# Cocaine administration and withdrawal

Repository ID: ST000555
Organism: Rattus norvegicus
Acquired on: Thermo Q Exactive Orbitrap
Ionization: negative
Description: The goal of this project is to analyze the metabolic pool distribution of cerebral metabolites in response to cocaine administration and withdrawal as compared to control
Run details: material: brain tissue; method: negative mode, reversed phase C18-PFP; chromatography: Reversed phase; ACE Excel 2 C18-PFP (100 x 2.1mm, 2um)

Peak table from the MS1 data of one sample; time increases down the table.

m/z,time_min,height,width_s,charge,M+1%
175.1,1.66,9.8e3,4,-,-
242.1,1.66,8.2e3,2,-,-
137.0,1.66,7.8e3,4,-,-
240.1,1.66,6.6e3,1,-,-
418.2,1.66,5.5e3,2,-,-
250.1,1.67,3.8e4,2,-,-
176.1,1.67,3.8e4,4,1,16
266.2,1.67,1.3e4,2,-,-
519.9,1.67,1.3e4,2,-,-
955.3,1.67,8.8e3,2,1,85
161.0,1.67,6.9e3,7,-,-
174.1,1.67,5.9e3,4,-,-
400.1,1.68,4.6e4,2,1,18
160.0,1.68,2.7e4,2,-,-
259.1,1.68,1.6e4,2,1,15
475.1,1.68,1.6e4,2,1,26
227.2,1.68,8.0e3,2,-,-
635.3,1.68,1.1e4,2,1,36
395.2,1.68,1.0e4,2,-,-
488.2,1.68,9.4e3,4,-,-
384.2,1.68,8.6e3,4,-,-
263.1,1.68,8.6e3,3,-,-
739.0,1.69,1.6e4,2,1,30
314.1,1.69,1.3e4,4,-,-
229.2,1.69,1.1e4,2,-,-
761.3,1.69,8.1e3,2,-,-
607.9,1.69,7.1e3,1,1,53
194.0,1.70,2.4e4,2,1,17
477.0,1.70,1.8e4,2,1,30
274.1,1.70,1.1e4,2,1,18
331.1,1.70,7.0e3,2,-,-
496.9,1.70,6.8e3,3,-,-
499.2,1.71,1.8e4,3,1,34
257.1,1.71,1.7e4,2,-,-
256.3,1.71,1.3e4,4,-,-
125.0,1.71,6.0e3,2,-,-
854.2,1.72,3.0e4,2,1,37
258.2,1.72,2.4e4,2,-,-
447.2,1.72,9.3e3,2,1,41
876.2,1.72,5.8e3,4,-,-
